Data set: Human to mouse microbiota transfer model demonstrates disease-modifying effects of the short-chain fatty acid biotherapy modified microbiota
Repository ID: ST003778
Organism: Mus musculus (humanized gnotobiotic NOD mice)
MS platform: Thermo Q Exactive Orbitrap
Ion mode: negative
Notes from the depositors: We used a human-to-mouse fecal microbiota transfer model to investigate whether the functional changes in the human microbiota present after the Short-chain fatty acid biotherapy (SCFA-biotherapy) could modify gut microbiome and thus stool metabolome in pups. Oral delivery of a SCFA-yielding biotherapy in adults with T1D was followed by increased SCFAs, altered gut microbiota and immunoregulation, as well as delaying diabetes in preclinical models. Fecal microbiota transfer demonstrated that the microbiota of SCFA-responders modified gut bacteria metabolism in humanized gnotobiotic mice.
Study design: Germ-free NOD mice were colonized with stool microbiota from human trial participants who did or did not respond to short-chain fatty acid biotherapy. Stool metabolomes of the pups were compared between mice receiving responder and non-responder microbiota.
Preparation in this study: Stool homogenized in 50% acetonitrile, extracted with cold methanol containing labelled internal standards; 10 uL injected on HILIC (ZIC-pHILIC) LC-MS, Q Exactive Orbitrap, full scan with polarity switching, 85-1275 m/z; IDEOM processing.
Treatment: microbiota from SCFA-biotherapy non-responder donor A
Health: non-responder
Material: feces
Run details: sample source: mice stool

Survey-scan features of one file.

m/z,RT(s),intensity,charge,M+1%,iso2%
335.0772,885,3.6e5,-,-,-
276.0724,886,1.0e6,-,-,-
321.0716,886,6.1e5,-,-,-
355.1247,886,3.8e5,-,-,-
259.0821,887,9.4e5,-,-,-
222.9916,887,8.7e5,-,-,-
292.1335,887,5.5e5,-,-,-
337.0776,887,3.7e5,-,-,-
88.0402,888,2.9e6,-,-,-
343.1258,888,4.8e5,-,-,-
316.1152,889,1.8e6,1,15,-
326.1091,889,1.1e6,-,-,-
265.0827,889,3.8e5,-,-,-
195.0508,890,2.6e6,-,-,-
199.0611,890,1.7e6,1,11,-
181.0140,890,1.6e6,-,-,-
146.0363,890,1.5e6,-,-,-
146.0300,890,8.8e5,-,-,-
348.0909,890,6.9e5,-,-,-
271.0577,890,6.1e5,-,-,-
228.0510,890,5.4e5,-,-,-
208.0205,890,4.5e5,-,-,-
325.0346,890,4.5e5,-,-,-
169.0310,890,4.4e5,-,-,-
92.0473,890,3.4e5,-,-,-
232.0459,891,2.8e6,1,9,-
234.0617,891,2.0e6,1,13,-
146.0578,891,1.5e6,-,-,-
335.1458,891,1.4e6,-,-,-
300.0487,891,1.1e6,-,-,-
290.0702,891,1.0e6,-,-,-
312.1199,891,6.8e5,-,-,-
262.0562,891,6.3e5,-,-,-
153.0554,891,5.9e5,-,-,-
137.0243,891,5.5e5,-,-,-
344.0978,891,4.8e5,-,-,-
315.0818,892,1.8e6,1,18,25
303.0717,892,1.5e6,-,-,-
315.1308,892,7.1e5,-,-,-
331.0470,892,3.5e5,-,-,-
241.0022,893,1.5e6,-,-,-
297.1455,893,6.5e5,-,-,-
272.1247,893,6.0e5,-,-,-
308.0986,893,5.9e5,-,-,-
453.1716,893,3.9e5,-,-,-
447.1732,893,3.4e5,-,-,-
319.0660,893,3.4e5,-,-,-
273.0614,894,2.4e6,-,-,-
415.1832,894,2.0e6,-,-,-
297.0826,894,1.9e6,1,10,-
202.0032,894,1.3e6,-,-,-
301.0539,894,1.2e6,-,-,-
244.0454,894,9.8e5,-,-,-
147.0431,894,7.7e5,-,-,-
270.1096,894,6.8e5,-,-,-
253.0567,894,5.6e5,-,-,-
488.1613,894,4.3e5,-,-,-
293.0993,894,3.7e5,-,-,-
94.9804,895,2.7e6,-,-,-
102.0559,895,2.5e6,-,-,-
152.0595,895,2.3e6,-,-,-
146.0270,895,1.2e6,-,-,-
257.1252,895,7.3e5,-,-,-
146.0613,895,5.2e5,-,-,-
280.0489,895,4.6e5,-,-,-
453.1015,895,3.7e5,-,-,-
305.1062,895,3.7e5,-,-,-
310.0561,895,3.5e5,-,-,-
610.0935,895,3.4e5,-,-,-
246.0614,896,1.4e6,-,-,-
184.0016,896,1.1e6,-,-,-
329.1344,896,4.5e5,-,-,-
204.0876,896,3.9e5,-,-,-
280.1055,896,1.6e6,-,-,-
306.1193,896,1.4e6,-,-,-
290.0876,896,1.4e6,-,-,-
300.0850,896,8.1e5,-,-,-
186.0265,896,6.3e5,-,-,-
182.0458,896,5.8e5,-,-,-
216.0593,896,4.7e5,-,-,-
334.1255,896,4.4e5,-,-,-
356.0983,896,4.2e5,-,-,-
227.0560,897,2.5e6,-,-,-
304.1028,897,2.0e6,-,-,-
150.0228,897,1.8e6,-,-,-
224.0674,897,1.0e6,-,-,-
183.0661,897,9.4e5,-,-,-
389.1677,897,7.1e5,-,-,-
146.0657,898,1.2e6,-,-,-
207.0509,898,1.1e6,-,-,-
301.0785,898,9.4e5,-,-,-
280.0924,898,7.1e5,-,-,-
355.1502,898,6.5e5,-,-,-
391.1717,898,4.8e5,-,-,-
327.0930,899,1.8e6,-,-,-
287.1723,899,5.8e5,-,-,-
87.0084,899,5.1e5,-,-,-
188.0676,899,4.8e5,-,-,-
146.0249,899,4.2e5,-,-,-
173.0929,899,4.0e5,-,-,-
